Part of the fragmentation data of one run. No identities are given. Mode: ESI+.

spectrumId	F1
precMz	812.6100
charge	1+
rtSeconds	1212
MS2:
184.086 ... 999
185.038 ... 173
$$$$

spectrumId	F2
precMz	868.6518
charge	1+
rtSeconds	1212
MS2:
810.650 ... 999
809.584 ... 88
808.644 ... 45
490.431 ... 40
$$$$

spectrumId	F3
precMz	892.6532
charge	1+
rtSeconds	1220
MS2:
761.689 ... 999
834.670 ... 975
760.637 ... 210
874.779 ... 49
833.062 ... 34
490.484 ... 32
$$$$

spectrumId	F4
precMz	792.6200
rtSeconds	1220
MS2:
734.669 ... 999
733.679 ... 351
651.643 ... 245
184.044 ... 180
732.596 ... 60
663.917 ... 58
478.370 ... 33
$$$$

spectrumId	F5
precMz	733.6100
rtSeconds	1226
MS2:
184.072 ... 999
185.073 ... 315
715.681 ... 200
186.075 ... 120
$$$$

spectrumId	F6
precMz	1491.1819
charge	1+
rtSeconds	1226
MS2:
943.718 ... 999
760.656 ... 649
731.667 ... 463
774.648 ... 77
745.655 ... 33
$$$$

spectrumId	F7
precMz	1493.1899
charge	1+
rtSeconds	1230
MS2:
944.700 ... 999
945.734 ... 730
761.665 ... 664
732.660 ... 539
943.705 ... 452
760.616 ... 412
762.652 ... 383
731.661 ... 272
733.678 ... 218
775.711 ... 78
776.661 ... 55
774.793 ... 55
746.730 ... 32
745.775 ... 31
1433.922 ... 31
885.689 ... 30
$$$$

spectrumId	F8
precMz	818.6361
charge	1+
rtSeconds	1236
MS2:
760.735 ... 999
760.116 ... 192
184.114 ... 137
$$$$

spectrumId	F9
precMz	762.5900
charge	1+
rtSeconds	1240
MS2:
184.095 ... 999
185.097 ... 264
186.127 ... 102
$$$$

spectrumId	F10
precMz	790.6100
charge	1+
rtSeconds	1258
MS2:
184.073 ... 999
186.077 ... 390
185.077 ... 375
187.081 ... 79
125.000 ... 33
$$$$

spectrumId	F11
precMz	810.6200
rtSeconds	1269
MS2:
750.556 ... 999
184.041 ... 677
751.553 ... 371
626.546 ... 114
749.710 ... 107
792.681 ... 68
791.653 ... 59
627.507 ... 51
185.020 ... 47
810.613 ... 33
$$$$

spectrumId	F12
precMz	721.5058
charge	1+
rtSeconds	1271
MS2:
184.067 ... 999
185.032 ... 144
597.595 ... 126
186.054 ... 47
661.645 ... 44
580.637 ... 41
703.609 ... 38
575.617 ... 31
$$$$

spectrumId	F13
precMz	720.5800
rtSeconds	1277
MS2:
184.066 ... 999
185.044 ... 245
186.150 ... 81
480.326 ... 38
479.336 ... 35
$$$$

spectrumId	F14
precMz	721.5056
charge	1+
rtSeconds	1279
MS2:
184.073 ... 999
185.077 ... 286
186.078 ... 255
187.083 ... 52
507.862 ... 42
612.966 ... 35
540.952 ... 33
121.997 ... 32
203.968 ... 30
$$$$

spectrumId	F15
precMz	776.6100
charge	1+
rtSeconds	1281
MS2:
184.078 ... 999
652.567 ... 381
651.587 ... 319
185.052 ... 194
186.045 ... 41
$$$$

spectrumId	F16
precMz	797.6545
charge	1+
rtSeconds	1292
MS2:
184.065 ... 999
755.606 ... 347
779.763 ... 127
738.632 ... 108
780.748 ... 88
185.028 ... 81
657.697 ... 54
656.592 ... 51
739.677 ... 51
675.676 ... 34
$$$$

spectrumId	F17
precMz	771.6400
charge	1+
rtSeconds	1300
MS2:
184.049 ... 999
630.583 ... 271
753.657 ... 134
711.539 ... 96
712.611 ... 41
771.641 ... 33
$$$$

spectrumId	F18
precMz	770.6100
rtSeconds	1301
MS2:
629.626 ... 999
710.641 ... 305
184.093 ... 246
711.611 ... 126
709.738 ... 33
$$$$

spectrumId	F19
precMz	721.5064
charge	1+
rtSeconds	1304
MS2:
184.054 ... 999
185.012 ... 81
703.661 ... 79
661.626 ... 38
703.039 ... 37
597.385 ... 36
$$$$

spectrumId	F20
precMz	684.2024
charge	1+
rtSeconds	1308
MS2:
341.018 ... 999
359.029 ... 799
355.070 ... 718
221.085 ... 450
429.089 ... 402
149.045 ... 292
225.043 ... 285
281.051 ... 200
285.010 ... 191
400.985 ... 172
239.095 ... 135
299.062 ... 128
266.284 ... 98
207.032 ... 88
266.999 ... 87
475.004 ... 75
147.066 ... 72
223.064 ... 61
$$$$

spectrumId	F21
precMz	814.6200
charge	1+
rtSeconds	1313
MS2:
184.077 ... 999
185.049 ... 174
$$$$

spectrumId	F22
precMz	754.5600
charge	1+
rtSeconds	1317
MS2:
393.293 ... 999
392.325 ... 659
394.275 ... 508
736.605 ... 354
362.275 ... 212
363.269 ... 145
361.284 ... 138
735.574 ... 69
$$$$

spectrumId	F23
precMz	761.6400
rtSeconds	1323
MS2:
184.046 ... 999
185.063 ... 290
743.677 ... 191
186.098 ... 128
$$$$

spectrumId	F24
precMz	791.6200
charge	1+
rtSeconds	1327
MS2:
184.073 ... 999
185.077 ... 295
186.078 ... 180
125.000 ... 35
$$$$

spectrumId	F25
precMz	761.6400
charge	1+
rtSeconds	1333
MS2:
184.056 ... 999
185.041 ... 267
743.749 ... 166
186.126 ... 109
$$$$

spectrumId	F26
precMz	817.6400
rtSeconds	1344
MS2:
184.073 ... 999
185.077 ... 295
186.078 ... 206
817.639 ... 71
610.593 ... 43
584.579 ... 40
602.586 ... 39
628.606 ... 36
$$$$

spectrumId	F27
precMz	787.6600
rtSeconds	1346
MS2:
184.098 ... 999
185.081 ... 198
769.770 ... 145
186.067 ... 47
768.803 ... 46
$$$$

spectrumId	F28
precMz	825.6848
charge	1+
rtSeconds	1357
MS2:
184.047 ... 999
807.790 ... 211
766.681 ... 188
765.628 ... 105
795.602 ... 67
796.396 ... 62
$$$$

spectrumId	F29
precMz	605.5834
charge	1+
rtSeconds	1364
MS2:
588.564 ... 999
570.585 ... 577
299.265 ... 552
346.369 ... 416
345.709 ... 35
569.713 ... 32
300.195 ... 31
$$$$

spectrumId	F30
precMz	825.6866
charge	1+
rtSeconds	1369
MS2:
184.068 ... 999
808.761 ... 230
767.675 ... 141
783.642 ... 132
185.047 ... 131
766.687 ... 65
796.446 ... 37
$$$$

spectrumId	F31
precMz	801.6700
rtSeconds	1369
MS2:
184.058 ... 999
185.054 ... 205
783.795 ... 156
782.811 ... 100
186.054 ... 50
$$$$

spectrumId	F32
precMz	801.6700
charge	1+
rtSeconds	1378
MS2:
184.080 ... 999
185.036 ... 185
783.762 ... 111
782.732 ... 97
186.009 ... 39
$$$$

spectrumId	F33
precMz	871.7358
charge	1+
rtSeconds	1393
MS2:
688.680 ... 999
812.758 ... 539
813.801 ... 411
853.929 ... 208
687.801 ... 176
689.773 ... 144
843.278 ... 127
605.581 ... 72
787.721 ... 58
184.238 ... 56
633.558 ... 49
717.647 ... 43
836.366 ... 41
854.904 ... 41
268.161 ... 37
709.915 ... 37
613.607 ... 36
458.490 ... 36
$$$$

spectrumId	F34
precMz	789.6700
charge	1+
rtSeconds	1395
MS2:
184.076 ... 999
770.780 ... 188
185.053 ... 157
771.806 ... 77
$$$$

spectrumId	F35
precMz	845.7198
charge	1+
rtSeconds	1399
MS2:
836.478 ... 999
816.468 ... 696
837.232 ... 460
827.805 ... 315
630.778 ... 259
530.597 ... 226
631.726 ... 205
815.473 ... 140
184.089 ... 112
807.336 ... 106
786.694 ... 93
837.836 ... 84
810.996 ... 71
754.043 ... 69
810.128 ... 64
521.746 ... 62
531.401 ... 56
787.756 ... 55
$$$$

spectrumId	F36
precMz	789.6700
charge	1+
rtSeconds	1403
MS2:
184.072 ... 999
185.073 ... 219
771.727 ... 167
770.694 ... 82
186.070 ... 61
$$$$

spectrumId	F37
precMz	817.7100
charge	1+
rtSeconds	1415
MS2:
184.079 ... 999
185.072 ... 296
799.753 ... 156
186.060 ... 101
788.740 ... 34
$$$$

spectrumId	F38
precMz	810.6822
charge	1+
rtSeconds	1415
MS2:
184.073 ... 999
627.589 ... 441
626.583 ... 292
751.581 ... 197
750.580 ... 109
146.982 ... 104
264.268 ... 54
125.000 ... 34
$$$$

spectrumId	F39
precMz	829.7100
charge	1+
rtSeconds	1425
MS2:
184.061 ... 999
811.803 ... 338
185.057 ... 248
799.427 ... 160
820.653 ... 113
821.353 ... 101
186.080 ... 96
800.356 ... 96
619.583 ... 75
618.713 ... 74
770.686 ... 67
520.857 ... 66
801.825 ... 49
$$$$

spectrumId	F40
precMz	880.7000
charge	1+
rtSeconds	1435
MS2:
184.077 ... 999
185.067 ... 191
186.042 ... 36
$$$$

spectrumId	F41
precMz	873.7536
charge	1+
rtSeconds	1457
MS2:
855.835 ... 999
837.968 ... 586
635.452 ... 552
690.561 ... 444
814.750 ... 426
856.770 ... 357
815.788 ... 253
843.739 ... 186
854.855 ... 168
527.926 ... 165
845.126 ... 140
838.908 ... 129
742.796 ... 116
513.519 ... 115
689.114 ... 114
799.602 ... 110
523.412 ... 104
750.047 ... 101
$$$$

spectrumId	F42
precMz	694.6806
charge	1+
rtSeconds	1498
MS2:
676.681 ... 999
309.305 ... 381
311.303 ... 358
636.561 ... 330
677.612 ... 259
618.741 ... 127
658.664 ... 103
634.488 ... 72
686.148 ... 68
637.468 ... 52
635.294 ... 51
659.488 ... 47
421.239 ... 42
564.372 ... 42
423.401 ... 41
437.388 ... 34
395.324 ... 32
$$$$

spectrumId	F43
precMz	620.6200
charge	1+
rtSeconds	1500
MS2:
265.272 ... 999
264.269 ... 932
620.624 ... 321
283.283 ... 256
251.257 ... 237
282.279 ... 232
250.253 ... 222
266.274 ... 174
253.272 ... 118
602.620 ... 112
252.270 ... 101
601.611 ... 86
354.373 ... 62
268.264 ... 57
269.267 ... 52
284.285 ... 42
355.377 ... 38
$$$$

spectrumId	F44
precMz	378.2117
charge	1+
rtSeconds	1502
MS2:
360.299 ... 999
361.293 ... 712
318.165 ... 288
97.109 ... 227
99.120 ... 223
115.115 ... 169
113.088 ... 160
319.230 ... 156
123.074 ... 139
248.185 ... 136
342.355 ... 130
343.267 ... 115
320.239 ... 111
157.162 ... 109
141.128 ... 92
195.142 ... 90
290.295 ... 84
332.317 ... 83
$$$$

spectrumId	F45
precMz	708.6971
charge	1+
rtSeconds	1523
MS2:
650.656 ... 999
690.591 ... 691
632.642 ... 462
663.655 ... 401
691.546 ... 315
411.362 ... 96
662.758 ... 95
649.461 ... 76
363.230 ... 76
607.243 ... 72
700.589 ... 66
463.329 ... 65
673.490 ... 65
577.370 ... 64
587.319 ... 57
665.385 ... 56
648.747 ... 54
549.881 ... 52
$$$$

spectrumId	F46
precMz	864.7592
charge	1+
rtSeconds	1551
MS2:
591.509 ... 999
565.506 ... 690
847.806 ... 542
519.471 ... 356
577.553 ... 253
551.520 ... 223
864.770 ... 121
847.192 ... 111
543.456 ... 80
545.502 ... 54
593.538 ... 50
647.536 ... 39
619.546 ... 33
$$$$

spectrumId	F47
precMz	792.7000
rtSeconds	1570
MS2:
775.770 ... 999
494.485 ... 547
495.466 ... 415
493.522 ... 400
603.627 ... 348
575.571 ... 339
774.745 ... 293
520.514 ... 280
492.487 ... 266
574.571 ... 260
521.527 ... 251
602.638 ... 245
547.534 ... 205
546.570 ... 187
549.540 ... 181
548.543 ... 163
519.502 ... 153
757.772 ... 115
$$$$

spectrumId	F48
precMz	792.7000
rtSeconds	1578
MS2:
775.716 ... 999
774.737 ... 370
496.486 ... 366
518.475 ... 331
575.524 ... 317
519.444 ... 316
577.519 ... 308
495.458 ... 295
757.724 ... 252
576.541 ... 243
497.463 ... 238
574.518 ... 219
494.438 ... 207
547.488 ... 206
546.464 ... 205
521.467 ... 156
493.463 ... 149
517.488 ... 137
$$$$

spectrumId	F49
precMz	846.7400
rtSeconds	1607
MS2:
829.867 ... 999
549.565 ... 289
548.574 ... 276
575.568 ... 240
601.608 ... 201
574.581 ... 197
547.578 ... 162
600.612 ... 143
829.102 ... 99
811.862 ... 76
546.568 ... 71
573.592 ... 64
603.608 ... 60
602.600 ... 48
599.594 ... 36
$$$$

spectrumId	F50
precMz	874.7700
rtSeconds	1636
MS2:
857.791 ... 999
575.515 ... 534
603.547 ... 481
574.500 ... 416
602.556 ... 409
576.519 ... 351
577.593 ... 349
601.534 ... 139
856.915 ... 137
573.506 ... 130
839.773 ... 106
$$$$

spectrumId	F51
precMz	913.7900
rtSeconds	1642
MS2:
896.971 ... 999
896.007 ... 690
591.598 ... 430
590.614 ... 399
592.618 ... 184
613.614 ... 182
565.611 ... 138
625.666 ... 138
566.645 ... 125
552.756 ... 119
624.653 ... 113
631.502 ... 102
626.724 ... 95
580.645 ... 90
878.959 ... 89
712.867 ... 85
854.041 ... 83
598.538 ... 81
$$$$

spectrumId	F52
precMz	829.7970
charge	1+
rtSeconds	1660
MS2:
570.595 ... 999
523.524 ... 399
569.957 ... 101
812.793 ... 71
$$$$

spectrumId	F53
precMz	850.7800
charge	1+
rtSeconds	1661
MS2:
550.571 ... 999
576.634 ... 644
577.581 ... 628
551.499 ... 627
578.549 ... 504
549.632 ... 398
579.507 ... 343
833.830 ... 304
575.659 ... 245
832.859 ... 176
604.611 ... 150
605.568 ... 127
603.680 ... 55
$$$$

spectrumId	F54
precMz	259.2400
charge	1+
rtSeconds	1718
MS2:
203.152 ... 999
147.059 ... 714
189.161 ... 453
133.065 ... 400
175.149 ... 368
163.154 ... 322
161.127 ... 309
217.167 ... 164
119.078 ... 147
95.062 ... 143
109.112 ... 141
121.157 ... 123
165.196 ... 81
151.192 ... 80
123.133 ... 74
137.103 ... 62
105.067 ... 56
$$$$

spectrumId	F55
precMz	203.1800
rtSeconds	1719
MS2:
147.134 ... 999
121.079 ... 879
107.080 ... 438
175.166 ... 368
133.056 ... 313
161.176 ... 284
95.096 ... 226
109.131 ... 185
135.178 ... 168
93.068 ... 59
$$$$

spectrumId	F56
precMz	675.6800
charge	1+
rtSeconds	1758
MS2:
675.680 ... 999
306.240 ... 478
305.270 ... 364
307.313 ... 181
369.356 ... 43
657.553 ... 15
$$$$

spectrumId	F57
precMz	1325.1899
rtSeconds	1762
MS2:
674.686 ... 999
673.650 ... 805
1307.352 ... 347
1313.053 ... 283
619.549 ... 226
1289.703 ... 208
1264.760 ... 205
1267.075 ... 189
1037.879 ... 182
1272.324 ... 151
1295.029 ... 140
1265.417 ... 138
1207.224 ... 116
1182.176 ... 114
1293.405 ... 104
1166.949 ... 92
645.555 ... 90
730.243 ... 90
$$$$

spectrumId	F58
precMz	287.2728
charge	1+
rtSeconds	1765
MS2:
175.136 ... 999
203.185 ... 592
231.203 ... 500
161.116 ... 470
135.126 ... 440
191.179 ... 404
189.147 ... 389
217.213 ... 385
205.213 ... 290
147.104 ... 272
177.162 ... 229
121.101 ... 209
149.112 ... 204
95.119 ... 181
165.210 ... 133
163.158 ... 126
259.211 ... 120
109.095 ... 107
$$$$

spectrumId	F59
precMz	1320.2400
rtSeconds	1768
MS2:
1260.542 ... 999
1274.385 ... 945
1166.303 ... 822
1284.804 ... 706
1270.637 ... 700
1259.655 ... 635
1174.996 ... 626
1303.892 ... 617
1008.159 ... 592
1311.193 ... 587
700.804 ... 529
1200.590 ... 522
1183.232 ... 512
1302.415 ... 485
641.544 ... 413
1252.390 ... 323
1018.311 ... 268
1266.751 ... 260
$$$$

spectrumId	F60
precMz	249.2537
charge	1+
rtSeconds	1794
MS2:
132.142 ... 999
118.128 ... 314
231.121 ... 93
$$$$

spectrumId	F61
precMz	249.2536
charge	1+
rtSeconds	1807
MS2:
132.094 ... 999
118.133 ... 306
231.130 ... 93
$$$$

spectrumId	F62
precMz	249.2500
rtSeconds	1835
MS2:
132.137 ... 999
118.134 ... 300
231.149 ... 100
$$$$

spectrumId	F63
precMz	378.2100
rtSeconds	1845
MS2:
360.086 ... 999
361.131 ... 589
318.197 ... 356
319.189 ... 223
342.308 ... 195
115.131 ... 157
248.158 ... 156
123.083 ... 155
99.054 ... 119
289.336 ... 118
334.125 ... 116
343.273 ... 116
320.091 ... 112
101.063 ... 105
113.001 ... 104
195.219 ... 96
157.106 ... 91
262.269 ... 87
$$$$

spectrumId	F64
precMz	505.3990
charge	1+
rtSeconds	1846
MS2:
487.339 ... 999
445.267 ... 537
447.290 ... 407
488.245 ... 370
469.306 ... 207
497.205 ... 185
417.251 ... 157
405.268 ... 119
431.339 ... 111
461.414 ... 107
443.296 ... 92
389.348 ... 89
251.135 ... 86
470.409 ... 86
375.290 ... 80
423.178 ... 80
329.252 ... 78
391.271 ... 78
$$$$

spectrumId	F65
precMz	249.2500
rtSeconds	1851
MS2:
132.142 ... 999
118.149 ... 295
231.132 ... 83
$$$$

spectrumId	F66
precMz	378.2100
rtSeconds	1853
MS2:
360.276 ... 999
361.180 ... 481
318.055 ... 368
319.169 ... 302
99.105 ... 200
157.111 ... 200
343.231 ... 179
113.124 ... 171
320.153 ... 162
342.264 ... 148
137.094 ... 141
248.231 ... 112
290.268 ... 107
334.299 ... 102
115.132 ... 101
332.179 ... 99
155.144 ... 95
222.132 ... 84
$$$$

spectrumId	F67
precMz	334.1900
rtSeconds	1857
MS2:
334.195 ... 999
215.128 ... 546
104.992 ... 174
97.064 ... 131
99.044 ... 118
316.192 ... 109
101.059 ... 92
316.154 ... 79
109.064 ... 74
131.070 ... 66
221.056 ... 65
115.075 ... 60
200.192 ... 57
109.104 ... 53
316.227 ... 52
109.980 ... 51
193.206 ... 51
290.155 ... 50
$$$$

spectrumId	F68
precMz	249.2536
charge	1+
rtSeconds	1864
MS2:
132.146 ... 999
118.146 ... 279
231.117 ... 91
$$$$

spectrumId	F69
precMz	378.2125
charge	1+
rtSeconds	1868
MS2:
97.064 ... 999
123.080 ... 872
335.829 ... 746
99.043 ... 613
360.223 ... 583
318.214 ... 541
122.069 ... 538
319.807 ... 528
115.076 ... 495
343.976 ... 485
179.991 ... 424
229.177 ... 420
172.178 ... 406
90.985 ... 404
362.191 ... 389
$$$$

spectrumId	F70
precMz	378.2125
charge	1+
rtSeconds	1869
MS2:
360.281 ... 999
361.219 ... 664
319.184 ... 491
318.193 ... 413
97.135 ... 187
123.125 ... 187
293.118 ... 184
195.187 ... 177
320.208 ... 174
113.127 ... 171
343.156 ... 160
157.186 ... 152
315.290 ... 115
290.317 ... 113
336.187 ... 111
334.327 ... 105
141.149 ... 98
248.136 ... 93
$$$$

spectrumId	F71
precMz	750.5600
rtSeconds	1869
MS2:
690.540 ... 999
626.600 ... 878
689.536 ... 676
732.750 ... 649
222.225 ... 580
283.258 ... 569
328.960 ... 552
97.121 ... 545
103.055 ... 540
149.054 ... 518
511.998 ... 510
416.678 ... 507
316.884 ... 486
386.208 ... 478
177.111 ... 471
606.721 ... 462
158.059 ... 430
632.169 ... 416
$$$$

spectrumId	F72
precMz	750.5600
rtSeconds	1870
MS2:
732.701 ... 999
690.618 ... 580
733.664 ... 452
715.470 ... 384
665.284 ... 366
692.479 ... 362
626.717 ... 263
689.733 ... 223
714.606 ... 198
676.316 ... 186
691.683 ... 181
620.502 ... 179
706.483 ... 172
507.354 ... 154
731.849 ... 146
666.084 ... 146
648.819 ... 138
494.458 ... 133
$$$$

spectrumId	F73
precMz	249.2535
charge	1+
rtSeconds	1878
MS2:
132.093 ... 999
118.120 ... 300
231.151 ... 99
$$$$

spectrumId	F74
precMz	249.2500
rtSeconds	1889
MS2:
132.149 ... 999
118.137 ... 298
231.150 ... 107
$$$$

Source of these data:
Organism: Homo sapiens
Mass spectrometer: LTQ Velos ETD
Method: LC-MS/MS lipidomics, positive mode
Clinical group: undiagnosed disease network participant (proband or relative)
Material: blood plasma
Study: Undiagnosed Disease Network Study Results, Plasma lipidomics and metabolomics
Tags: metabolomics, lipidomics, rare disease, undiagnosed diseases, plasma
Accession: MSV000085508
